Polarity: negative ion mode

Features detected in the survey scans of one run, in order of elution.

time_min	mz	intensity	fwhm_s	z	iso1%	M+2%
9.91	253.100	7.2e0	3	-	-	-
9.92	178.977	9.1e0	5	-	-	-
9.93	170.831	1.5e1	6	-	-	-
9.93	155.866	6.5e0	5	-	-	-
9.94	405.261	2.8e1	11	-	-	-
9.94	134.984	1.1e1	4	-	-	-
9.94	262.856	7.1e0	4	-	-	-
9.94	178.980	7.1e0	5	-	-	-
9.94	127.870	2.7e1	33	-	-	-
9.95	160.841	2.5e1	26	-	-	-
9.95	531.271	1.6e1	5	-	-	-
9.95	218.866	5.1e0	6	-	-	-
9.96	164.838	1.1e1	2	-	-	-
9.96	129.875	6.5e0	4	-	-	-
9.97	173.872	1.4e1	4	-	-	-
9.97	190.919	8.0e0	7	-	-	-
9.97	112.987	7.1e0	5	-	-	-
9.97	521.261	5.1e0	4	-	-	-
9.97	532.260	5.1e0	5	-	-	-
9.99	134.891	1.8e1	5	-	-	-
9.99	145.926	1.3e1	3	-	-	-
10.00	113.925	6.1e0	6	-	-	-
10.01	162.838	2.3e1	6	-	-	-
10.01	170.837	1.8e1	6	-	-	-
10.01	172.829	1.3e1	5	-	-	-
10.01	103.918	1.0e1	4	-	-	-
10.01	199.854	8.6e0	5	-	-	-
10.03	134.896	2.0e1	9	-	-	-
10.03	142.876	2.0e0	3	-	-	-
10.04	102.948	2.8e1	15	-	-	-
10.04	199.803	1.9e1	5	-	-	-
10.04	126.881	7.1e0	3	-	-	-
10.05	170.832	1.6e1	4	-	-	-
10.05	206.971	1.6e1	6	-	-	-
10.05	122.894	7.9e0	4	-	-	-
10.05	144.918	8.1e0	5	-	-	-
10.07	145.929	9.2e0	4	-	-	-
10.07	265.144	9.1e0	7	-	-	-
10.07	112.989	7.1e0	5	-	-	-
10.07	129.867	5.1e0	5	-	-	-
10.08	146.936	1.5e1	3	-	-	-
10.08	136.891	9.4e0	3	-	-	-
10.10	195.811	1.8e1	4	-	-	-
10.10	183.015	1.5e1	13	-	-	-
10.10	118.993	9.1e0	6	-	-	-
10.10	155.869	6.1e0	4	-	-	-
10.10	122.892	5.2e0	3	-	-	-
10.11	117.926	2.6e1	36	-	-	-
10.12	199.802	2.0e1	5	-	-	-
10.13	177.846	7.1e0	4	-	-	-
10.14	127.872	2.3e1	5	-	-	-
10.14	199.848	1.1e1	6	-	-	-
10.15	178.979	1.2e1	4	-	-	-
10.15	206.821	5.1e0	4	-	-	-
10.16	168.838	1.4e1	12	-	-	-
10.17	170.835	1.8e1	13	-	-	-
10.17	159.863	1.1e1	6	-	-	-
10.17	174.878	1.0e1	4	-	-	-
10.17	171.879	7.1e0	6	-	-	-
10.17	215.864	5.1e0	5	-	-	-
10.17	152.901	5.1e0	7	-	-	-
10.18	197.808	2.5e1	8	-	-	-
10.18	164.842	1.7e1	5	-	-	-
10.18	146.940	1.0e1	4	-	-	-
10.19	137.006	3.2e1	4	-	-	-
10.19	531.279	1.7e1	6	-	-	-
10.20	162.983	1.2e1	9	-	-	-
10.21	162.841	2.3e1	9	-	-	-
10.21	183.009	1.4e1	5	-	-	-
10.22	199.801	1.3e1	5	-	-	-
10.22	189.866	5.1e0	5	-	-	-
10.22	127.874	2.3e1	4	-	-	-
10.22	101.933	7.1e0	6	-	-	-
10.23	146.936	1.5e1	4	-	-	-
10.24	100.930	2.5e1	32	-	-	-
10.24	102.948	2.3e1	11	-	-	-
10.24	675.341	2.1e1	7	-	-	-
10.24	161.861	1.3e1	3	-	-	-
10.24	145.926	1.3e1	10	-	-	-
10.25	165.856	6.1e0	4	-	-	-
10.26	172.834	2.0e1	7	-	-	-
10.26	136.887	1.0e1	9	-	-	-
10.27	164.836	1.2e1	4	-	-	-
10.27	145.931	1.2e1	5	-	-	-
10.27	174.867	1.1e1	8	-	-	-
10.27	134.987	1.0e1	5	-	-	-
10.27	293.171	4.1e0	4	-	-	-
10.29	531.272	1.7e1	9	-	-	-
10.29	143.866	8.1e0	4	-	-	-
10.29	153.875	7.1e0	4	-	-	-
10.29	215.875	6.6e0	4	-	-	-
10.30	134.983	1.0e1	5	-	-	-
10.30	174.829	9.1e0	5	-	-	-
10.30	184.857	5.1e0	3	-	-	-
10.32	485.269	2.1e1	4	-	-	-
10.32	339.195	1.4e1	5	-	-	-
10.33	127.872	2.1e1	6	-	-	-
10.33	183.013	1.4e1	4	-	-	-
10.33	114.939	1.5e1	4	-	-	-
10.33	159.868	1.5e1	5	-	-	-
